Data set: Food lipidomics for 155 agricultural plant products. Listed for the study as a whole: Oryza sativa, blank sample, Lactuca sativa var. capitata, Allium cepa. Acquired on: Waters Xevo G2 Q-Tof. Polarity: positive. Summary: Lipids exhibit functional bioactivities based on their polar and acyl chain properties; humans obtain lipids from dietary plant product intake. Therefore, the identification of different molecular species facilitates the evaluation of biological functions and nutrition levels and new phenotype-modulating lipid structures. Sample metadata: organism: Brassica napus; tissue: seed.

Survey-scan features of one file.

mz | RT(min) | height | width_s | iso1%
786.5829 | 5.61 | 4.8e2 | 9 | -
418.2423 | 5.61 | 4.1e2 | 7 | -
842.6813 | 5.62 | 1.3e3 | 4 | -
279.1601 | 5.62 | 1.2e3 | 24 | -
767.6326 | 5.62 | 8.9e2 | 5 | -
728.6322 | 5.62 | 7.8e2 | 8 | -
634.4839 | 5.62 | 6.4e2 | 4 | -
750.6193 | 5.62 | 5.7e2 | 7 | -
691.5878 | 5.62 | 5.6e2 | 6 | -
163.1326 | 5.62 | 5.4e2 | 10 | -
692.5724 | 5.62 | 3.8e2 | 7 | -
669.5794 | 5.63 | 1.8e3 | 7 | -
399.3462 | 5.63 | 1.7e3 | 28 | -
441.3713 | 5.63 | 5.5e2 | 7 | -
1002.8059 | 5.63 | 5.5e2 | 7 | -
595.5255 | 5.63 | 5.0e2 | 3 | -
675.5927 | 5.63 | 4.9e2 | 5 | -
198.1581 | 5.63 | 4.3e2 | 8 | -
1001.8157 | 5.63 | 4.1e2 | 6 | -
694.6318 | 5.63 | 3.6e2 | 7 | -
875.5343 | 5.63 | 3.3e2 | 4 | -
150.0287 | 5.63 | 3.2e2 | 8 | -
785.6436 | 5.65 | 1.4e3 | 2 | -
749.6020 | 5.65 | 1.1e3 | 5 | -
653.5988 | 5.65 | 8.1e2 | 7 | -
650.5621 | 5.65 | 6.6e2 | 6 | -
843.6558 | 5.65 | 6.0e2 | 6 | -
618.5236 | 5.65 | 5.4e2 | 4 | -
671.5738 | 5.65 | 3.5e2 | 6 | -
339.2830 | 5.66 | 1.7e3 | 8 | -
785.6789 | 5.66 | 1.0e3 | 3 | -
103.1141 | 5.66 | 8.3e2 | 7 | -
727.6518 | 5.66 | 6.4e2 | 5 | -
681.6019 | 5.66 | 5.6e2 | 6 | -
421.3180 | 5.66 | 4.3e2 | 14 | -
433.3226 | 5.66 | 4.2e2 | 14 | -
750.6347 | 5.66 | 4.1e2 | 4 | -
757.6406 | 5.66 | 3.8e2 | 7 | -
689.6211 | 5.66 | 3.7e2 | 6 | -
998.8052 | 5.68 | 1.3e3 | 11 | -
251.1838 | 5.68 | 1.1e3 | 5 | -
748.6040 | 5.68 | 6.1e2 | 8 | -
727.6187 | 5.68 | 6.1e2 | 6 | -
755.6633 | 5.68 | 5.6e2 | 5 | -
784.5855 | 5.68 | 4.0e2 | 4 | -
327.0876 | 5.68 | 3.8e2 | 7 | -
182.1866 | 5.68 | 3.3e2 | 6 | -
653.5715 | 5.69 | 1.4e3 | 8 | -
627.5557 | 5.69 | 1.4e3 | 10 | -
622.5453 | 5.69 | 8.5e2 | 5 | -
826.6186 | 5.69 | 7.9e2 | 4 | -
628.5465 | 5.69 | 6.8e2 | 4 | -
504.3254 | 5.69 | 6.7e2 | 4 | -
708.6083 | 5.69 | 6.4e2 | 4 | -
405.2553 | 5.69 | 5.5e2 | 4 | -
727.4564 | 5.69 | 3.4e2 | 4 | -
768.6550 | 5.69 | 3.1e2 | 3 | -
144.9826 | 5.69 | 1.2e3 | 11 | -
998.7746 | 5.69 | 8.1e2 | 4 | -
709.6201 | 5.69 | 5.8e2 | 7 | -
682.6122 | 5.69 | 3.5e2 | 4 | -
712.6214 | 5.70 | 6.1e2 | 8 | -
756.6522 | 5.70 | 5.4e2 | 5 | -
941.7388 | 5.70 | 4.6e2 | 7 | -
267.1521 | 5.70 | 4.4e2 | 3 | -
293.1708 | 5.70 | 4.4e2 | 4 | -
401.2147 | 5.70 | 4.2e2 | 6 | -
660.4971 | 5.71 | 1.4e3 | 5 | 39
399.3376 | 5.71 | 1.1e3 | 6 | -
712.6103 | 5.71 | 1.0e3 | 9 | -
309.2269 | 5.71 | 6.5e2 | 5 | -
146.9820 | 5.71 | 4.9e2 | 16 | -
199.1648 | 5.71 | 3.2e2 | 4 | -
102.0921 | 5.72 | 5.8e2 | 13 | -
293.1982 | 5.72 | 3.7e2 | 7 | -
708.6000 | 5.73 | 6.9e2 | 4 | -
400.3499 | 5.73 | 5.8e2 | 7 | -
421.3239 | 5.73 | 4.8e2 | 13 | -
226.1837 | 5.73 | 4.2e2 | 9 | -
384.3447 | 5.73 | 3.4e2 | 4 | -
1014.8140 | 5.73 | 3.3e2 | 7 | -
729.4370 | 5.74 | 5.9e2 | 4 | -
156.1112 | 5.74 | 4.7e2 | 3 | -
694.5987 | 5.74 | 4.5e2 | 10 | -
901.7244 | 5.75 | 1.5e3 | 10 | -
193.1450 | 5.75 | 1.0e3 | 9 | -
1002.8259 | 5.75 | 6.9e2 | 6 | -
754.6537 | 5.75 | 6.7e2 | 9 | -
628.5672 | 5.75 | 6.6e2 | 5 | -
946.7794 | 5.75 | 4.1e2 | 11 | -
207.1599 | 5.77 | 8.6e2 | 6 | -
338.3391 | 5.78 | 6.3e2 | 14 | -
1001.8191 | 5.78 | 6.1e2 | 7 | -
665.4942 | 5.78 | 4.7e2 | 4 | -
828.6766 | 5.78 | 3.4e2 | 6 | -
670.5641 | 5.80 | 1.1e3 | 3 | -
130.0509 | 5.80 | 4.7e2 | 11 | -
199.1732 | 5.80 | 4.2e2 | 5 | -
814.6412 | 5.80 | 3.4e2 | 6 | -
651.6434 | 5.82 | 1.3e3 | 5 | -
151.0952 | 5.82 | 1.1e3 | 27 | -
631.5606 | 5.82 | 6.4e2 | 6 | -
139.0493 | 5.82 | 6.2e2 | 8 | -
591.5607 | 5.82 | 6.1e2 | 7 | -
786.6006 | 5.82 | 5.3e2 | 7 | -
687.5228 | 5.82 | 4.2e2 | 6 | -
693.6279 | 5.82 | 3.1e2 | 6 | -
485.4297 | 5.83 | 6.1e2 | 7 | -
166.9547 | 5.83 | 5.6e2 | 5 | -
670.6343 | 5.83 | 5.0e2 | 6 | -
393.2928 | 5.83 | 4.3e2 | 7 | -
1002.8497 | 5.83 | 3.7e2 | 9 | -
902.7459 | 5.84 | 1.9e3 | 6 | -
679.6240 | 5.84 | 8.6e2 | 3 | -
195.1233 | 5.84 | 7.1e2 | 12 | -
906.7153 | 5.84 | 6.9e2 | 6 | -
171.1286 | 5.84 | 5.1e2 | 10 | -
859.6604 | 5.84 | 3.5e2 | 5 | -
135.1010 | 5.84 | 3.3e2 | 5 | -
903.7722 | 5.85 | 6.4e2 | 6 | -
780.6680 | 5.85 | 5.7e2 | 7 | -
449.3313 | 5.85 | 4.9e2 | 13 | -
195.1176 | 5.85 | 4.7e2 | 5 | -
207.1646 | 5.85 | 3.7e2 | 12 | -
859.6308 | 5.85 | 3.6e2 | 3 | -
738.6382 | 5.86 | 1.1e3 | 4 | -
686.5163 | 5.86 | 9.1e2 | 4 | -
870.6883 | 5.86 | 7.8e2 | 3 | -
876.7289 | 5.86 | 7.8e2 | 7 | 43
671.5354 | 5.86 | 5.1e2 | 8 | -
433.3268 | 5.86 | 4.4e2 | 6 | -
477.3653 | 5.86 | 4.3e2 | 14 | -
678.6068 | 5.87 | 1.9e3 | 7 | -
854.6838 | 5.87 | 1.7e3 | 4 | 52
647.5586 | 5.87 | 1.1e3 | 6 | -
653.5703 | 5.87 | 1.0e3 | 8 | -
413.2662 | 5.87 | 6.7e2 | 5 | -
684.6117 | 5.87 | 5.7e2 | 3 | -
163.1318 | 5.87 | 4.5e2 | 8 | -
786.5843 | 5.87 | 3.6e2 | 8 | -
931.7717 | 5.87 | 3.2e2 | 10 | -
982.8112 | 5.88 | 8.0e2 | 3 | -
780.6753 | 5.88 | 4.0e2 | 3 | -
654.5632 | 5.88 | 3.9e2 | 7 | -
441.2946 | 5.88 | 3.8e2 | 3 | -
679.5959 | 5.89 | 7.7e2 | 3 | -
327.0766 | 5.89 | 3.3e2 | 2 | -
681.6387 | 5.89 | 3.2e2 | 5 | -
688.6421 | 5.90 | 4.9e2 | 3 | -
338.3399 | 5.90 | 4.6e2 | 2 | -
972.8196 | 5.90 | 4.6e2 | 6 | -
870.7041 | 5.91 | 7.0e2 | 4 | -
267.1397 | 5.91 | 6.6e2 | 7 | -
681.6062 | 5.91 | 5.6e2 | 5 | -
707.6392 | 5.91 | 4.1e2 | 5 | -
114.0928 | 5.92 | 4.1e2 | 4 | -
226.1845 | 5.92 | 3.3e2 | 3 | -
413.2570 | 5.92 | 3.3e2 | 4 | -
930.7650 | 5.93 | 1.1e3 | 6 | -
872.6993 | 5.93 | 8.9e2 | 6 | -
903.7577 | 5.93 | 8.8e2 | 2 | -
974.8001 | 5.93 | 5.2e2 | 6 | -
710.6112 | 5.93 | 5.1e2 | 7 | -
972.7786 | 5.93 | 4.2e2 | 10 | -
425.3783 | 5.93 | 3.3e2 | 7 | -
444.4034 | 5.94 | 9.7e2 | 9 | -
425.3661 | 5.94 | 7.3e2 | 8 | -
856.6843 | 5.94 | 3.8e2 | 8 | -
103.1117 | 5.94 | 6.3e2 | 9 | -
628.5536 | 5.94 | 5.3e2 | 6 | -
477.3588 | 5.94 | 5.1e2 | 3 | -
726.6214 | 5.94 | 3.8e2 | 7 | -
1021.7759 | 5.94 | 3.1e2 | 4 | -
427.3766 | 5.95 | 1.9e3 | 21 | -
718.6310 | 5.95 | 8.0e2 | 7 | -
407.3670 | 5.95 | 6.1e2 | 8 | -
130.0491 | 5.95 | 3.5e2 | 4 | -
251.1821 | 5.96 | 1.2e3 | 7 | -
705.6411 | 5.96 | 8.2e2 | 4 | -
697.5827 | 5.96 | 8.1e2 | 3 | -
872.7218 | 5.96 | 6.9e2 | 3 | -
182.1893 | 5.96 | 4.0e2 | 12 | -
746.6231 | 5.96 | 3.8e2 | 5 | -
117.0907 | 5.96 | 3.6e2 | 19 | -
746.6356 | 5.97 | 4.7e2 | 10 | -
171.1284 | 5.97 | 4.7e2 | 5 | -
956.7700 | 5.97 | 4.7e2 | 6 | -
1026.8283 | 5.97 | 4.2e2 | 4 | -
779.4596 | 5.97 | 4.0e2 | 4 | -
450.3431 | 5.97 | 3.4e2 | 8 | -
972.8089 | 5.97 | 3.2e2 | 7 | -
732.6361 | 5.98 | 1.9e3 | 5 | 27
760.6412 | 5.98 | 5.8e2 | 5 | -
764.6360 | 5.98 | 5.7e2 | 8 | -
604.5680 | 5.98 | 5.2e2 | 4 | -
902.7529 | 5.99 | 1.5e3 | 7 | 87
842.6867 | 5.99 | 1.1e3 | 9 | -
167.0298 | 5.99 | 9.7e2 | 4 | -
625.5604 | 5.99 | 8.9e2 | 4 | -
781.4639 | 5.99 | 4.8e2 | 7 | -
171.1018 | 5.99 | 3.7e2 | 3 | -
101.0594 | 5.99 | 3.4e2 | 6 | -
642.5826 | 6.00 | 1.5e3 | 6 | -
625.5508 | 6.00 | 7.6e2 | 4 | 41
719.6414 | 6.00 | 6.7e2 | 4 | -
843.6774 | 6.00 | 4.7e2 | 6 | -
1000.8251 | 6.00 | 4.5e2 | 6 | -
948.7900 | 6.00 | 4.2e2 | 7 | -
732.6500 | 6.01 | 1.1e3 | 10 | -
114.0892 | 6.01 | 5.6e2 | 5 | -
267.1574 | 6.01 | 4.0e2 | 4 | -
882.7232 | 6.01 | 3.8e2 | 3 | -
1030.8712 | 6.01 | 3.6e2 | 9 | -
1028.8286 | 6.01 | 3.4e2 | 6 | -
327.0807 | 6.01 | 3.2e2 | 4 | -
166.9565 | 6.01 | 3.1e2 | 11 | -
956.7973 | 6.02 | 1.5e3 | 7 | -
843.6951 | 6.02 | 9.0e2 | 11 | -
407.3604 | 6.02 | 7.3e2 | 5 | -
444.4104 | 6.02 | 6.1e2 | 6 | -
879.7462 | 6.02 | 3.8e2 | 5 | -
102.0904 | 6.02 | 3.8e2 | 18 | -
393.2991 | 6.02 | 3.7e2 | 4 | -
807.6870 | 6.02 | 3.4e2 | 4 | -
604.5493 | 6.02 | 3.2e2 | 6 | -
1002.8335 | 6.03 | 5.7e2 | 8 | -
679.5841 | 6.04 | 1.1e3 | 8 | -
450.3513 | 6.04 | 4.0e2 | 6 | -
753.5276 | 6.04 | 3.9e2 | 5 | -
816.6703 | 6.05 | 1.4e3 | 5 | 73
785.6643 | 6.05 | 1.3e3 | 6 | -
957.7967 | 6.05 | 9.8e2 | 9 | -
998.7895 | 6.05 | 6.5e2 | 4 | -
747.6245 | 6.05 | 6.1e2 | 3 | -
781.4856 | 6.05 | 4.6e2 | 9 | -
1004.8328 | 6.05 | 3.9e2 | 4 | -
420.3206 | 6.05 | 1.6e3 | 5 | 34
444.3963 | 6.05 | 6.6e2 | 10 | -
103.1121 | 6.05 | 6.3e2 | 6 | -
604.5598 | 6.05 | 6.1e2 | 6 | -
878.7272 | 6.05 | 6.1e2 | 3 | -
309.2267 | 6.05 | 5.9e2 | 14 | -
974.7922 | 6.05 | 5.2e2 | 9 | -
871.6988 | 6.05 | 3.7e2 | 8 | -
187.1272 | 6.05 | 3.5e2 | 10 | -
279.1557 | 6.07 | 1.5e3 | 6 | -
433.3319 | 6.07 | 6.9e2 | 4 | -
831.6821 | 6.07 | 6.5e2 | 2 | 48
195.1235 | 6.07 | 6.2e2 | 14 | -
393.2902 | 6.07 | 3.8e2 | 5 | -
399.3452 | 6.08 | 1.5e3 | 14 | 40
684.6454 | 6.08 | 9.7e2 | 6 | -
171.1544 | 6.08 | 7.2e2 | 11 | -
226.1829 | 6.08 | 4.6e2 | 9 | -
945.7656 | 6.08 | 4.0e2 | 8 | -
114.0929 | 6.08 | 3.9e2 | 4 | -
384.3475 | 6.08 | 3.2e2 | 5 | -
144.9823 | 6.09 | 1.2e3 | 18 | -
766.6455 | 6.09 | 6.4e2 | 11 | -
129.1018 | 6.11 | 1.6e3 | 32 | -
228.1942 | 6.11 | 1.2e3 | 7 | -
167.0314 | 6.11 | 9.5e2 | 4 | -
371.3165 | 6.11 | 9.3e2 | 16 | -
418.2429 | 6.11 | 5.7e2 | 9 | -
1001.8146 | 6.11 | 5.7e2 | 12 | -
166.9599 | 6.11 | 4.8e2 | 9 | -
678.5959 | 6.11 | 3.9e2 | 5 | -
313.2685 | 6.11 | 3.1e2 | 9 | -
655.5898 | 6.12 | 1.4e3 | 8 | -
909.7522 | 6.12 | 1.2e3 | 6 | -
646.5452 | 6.12 | 4.5e2 | 4 | -
416.3763 | 6.12 | 3.8e2 | 6 | -
946.7844 | 6.12 | 3.4e2 | 9 | -
994.8070 | 6.12 | 3.3e2 | 4 | -
905.7632 | 6.13 | 1.7e3 | 9 | -
428.3780 | 6.13 | 5.7e2 | 7 | -
738.6321 | 6.13 | 5.3e2 | 4 | -
982.7916 | 6.13 | 4.4e2 | 12 | -
127.1122 | 6.13 | 4.3e2 | 16 | -
786.6113 | 6.13 | 4.3e2 | 6 | -
687.5312 | 6.14 | 1.8e3 | 8 | -
420.3114 | 6.14 | 1.4e3 | 3 | -
697.6475 | 6.14 | 7.7e2 | 5 | -
605.5385 | 6.14 | 6.9e2 | 5 | -
449.3276 | 6.14 | 5.5e2 | 9 | -
948.7804 | 6.14 | 5.4e2 | 4 | -
111.0933 | 6.14 | 5.3e2 | 5 | -
870.7122 | 6.14 | 4.9e2 | 7 | -
951.7865 | 6.14 | 4.9e2 | 5 | -
1030.8425 | 6.14 | 3.9e2 | 6 | -
605.5675 | 6.14 | 3.6e2 | 8 | -
413.2642 | 6.14 | 3.2e2 | 4 | -
707.6305 | 6.15 | 1.7e3 | 6 | 64
649.5824 | 6.15 | 8.1e2 | 4 | -
1056.8772 | 6.15 | 7.7e2 | 3 | -
755.6634 | 6.15 | 6.8e2 | 5 | -
156.1118 | 6.15 | 6.7e2 | 8 | -
857.6822 | 6.15 | 6.1e2 | 4 | -
756.6321 | 6.15 | 5.3e2 | 4 | -
123.9305 | 6.15 | 4.6e2 | 2 | -
667.5228 | 6.15 | 3.9e2 | 4 | -
719.5972 | 6.16 | 8.2e2 | 3 | -
861.6605 | 6.16 | 6.6e2 | 3 | 85
698.6127 | 6.16 | 6.6e2 | 5 | -
978.8281 | 6.16 | 4.2e2 | 3 | -
441.3654 | 6.17 | 1.1e3 | 7 | -
858.7096 | 6.17 | 8.0e2 | 4 | -
688.5439 | 6.17 | 7.8e2 | 5 | -
645.5515 | 6.17 | 7.2e2 | 4 | -
696.6661 | 6.17 | 6.0e2 | 3 | -
338.3452 | 6.17 | 4.6e2 | 7 | -
688.5296 | 6.18 | 1.0e3 | 6 | -
974.8053 | 6.18 | 9.6e2 | 16 | 48
441.3728 | 6.18 | 9.5e2 | 7 | -
605.5495 | 6.18 | 8.1e2 | 6 | -
199.1684 | 6.18 | 7.4e2 | 4 | -
445.4061 | 6.18 | 4.2e2 | 4 | -
450.3504 | 6.18 | 4.1e2 | 3 | -
755.6375 | 6.18 | 3.3e2 | 5 | -
704.5925 | 6.18 | 6.4e2 | 4 | -
477.3675 | 6.18 | 5.1e2 | 5 | -
166.9570 | 6.18 | 3.4e2 | 14 | -
680.6131 | 6.19 | 1.9e3 | 4 | -
880.6992 | 6.19 | 6.7e2 | 6 | 70
689.5460 | 6.19 | 4.8e2 | 6 | -
421.3209 | 6.19 | 4.4e2 | 11 | -
416.3793 | 6.19 | 4.2e2 | 6 | -
163.1335 | 6.19 | 3.4e2 | 7 | -
948.7677 | 6.19 | 3.2e2 | 4 | -
931.7717 | 6.20 | 1.7e3 | 5 | -
930.7551 | 6.20 | 1.4e3 | 5 | -
878.7266 | 6.20 | 1.2e3 | 6 | -
449.3365 | 6.20 | 7.8e2 | 2 | -
157.1306 | 6.20 | 7.6e2 | 3 | -
785.6587 | 6.20 | 5.5e2 | 3 | -
139.0438 | 6.20 | 4.6e2 | 4 | -
944.7776 | 6.20 | 3.9e2 | 11 | -
405.2562 | 6.20 | 3.8e2 | 4 | -
655.5800 | 6.21 | 1.2e3 | 4 | -
781.6819 | 6.21 | 7.4e2 | 6 | -
858.7273 | 6.21 | 6.7e2 | 7 | -
932.7564 | 6.21 | 4.5e2 | 7 | -
649.5737 | 6.22 | 1.3e3 | 7 | -
723.6295 | 6.22 | 1.2e3 | 6 | -
707.5887 | 6.22 | 1.2e3 | 6 | -
1000.7936 | 6.22 | 9.4e2 | 7 | -
745.6062 | 6.22 | 9.3e2 | 4 | 76
782.6884 | 6.22 | 9.1e2 | 7 | -
371.3069 | 6.22 | 5.3e2 | 2 | -
1004.8643 | 6.22 | 5.0e2 | 7 | -
971.7806 | 6.22 | 3.7e2 | 3 | -
995.8052 | 6.22 | 3.6e2 | 7 | -
906.7690 | 6.23 | 8.2e2 | 3 | -
820.6906 | 6.23 | 7.9e2 | 6 | -
928.7504 | 6.23 | 7.0e2 | 4 | -
102.0916 | 6.23 | 6.3e2 | 7 | -
754.6576 | 6.23 | 5.5e2 | 7 | -
729.6360 | 6.23 | 5.0e2 | 4 | -
972.8034 | 6.23 | 4.2e2 | 7 | -
824.6344 | 6.23 | 3.8e2 | 4 | -
1059.8869 | 6.23 | 3.2e2 | 4 | -
420.3172 | 6.24 | 1.7e3 | 14 | -
879.7416 | 6.24 | 1.1e3 | 6 | -
699.2584 | 6.24 | 6.3e2 | 6 | -
698.2699 | 6.24 | 4.6e2 | 4 | -
393.2914 | 6.24 | 4.5e2 | 9 | -
997.8128 | 6.24 | 4.5e2 | 4 | -
976.8192 | 6.26 | 1.7e3 | 7 | -
931.7898 | 6.26 | 1.2e3 | 5 | -
444.4082 | 6.26 | 6.6e2 | 4 | -
450.3502 | 6.26 | 4.1e2 | 6 | -
237.1653 | 6.26 | 3.7e2 | 4 | -
998.8419 | 6.26 | 3.7e2 | 4 | -
996.8285 | 6.27 | 4.1e2 | 6 | -
830.6753 | 6.27 | 3.9e2 | 4 | -
712.6221 | 6.28 | 1.3e3 | 6 | -
907.7398 | 6.28 | 1.2e3 | 5 | -
681.5924 | 6.28 | 1.1e3 | 4 | -
193.1438 | 6.28 | 9.7e2 | 11 | -
433.3254 | 6.28 | 4.9e2 | 14 | -
696.6105 | 6.28 | 4.1e2 | 7 | -
182.1873 | 6.28 | 4.0e2 | 6 | -
906.7550 | 6.29 | 1.1e3 | 8 | -
817.5373 | 6.29 | 7.7e2 | 4 | -
909.7349 | 6.29 | 7.2e2 | 4 | -
762.6624 | 6.29 | 7.1e2 | 5 | 76
1000.8320 | 6.29 | 6.9e2 | 9 | -
712.6399 | 6.29 | 6.3e2 | 7 | -
205.0811 | 6.29 | 6.3e2 | 5 | -
725.6115 | 6.29 | 5.2e2 | 4 | 54
981.7764 | 6.29 | 4.1e2 | 11 | -
130.0505 | 6.29 | 3.1e2 | 13 | -
735.6412 | 6.30 | 9.0e2 | 3 | -
720.6453 | 6.30 | 8.9e2 | 9 | -
978.8503 | 6.30 | 6.2e2 | 7 | -
449.3375 | 6.30 | 6.0e2 | 3 | -
198.1562 | 6.30 | 3.8e2 | 4 | -
765.6483 | 6.30 | 3.5e2 | 4 | -
907.7105 | 6.32 | 1.1e3 | 5 | -
724.6258 | 6.32 | 1.0e3 | 11 | -
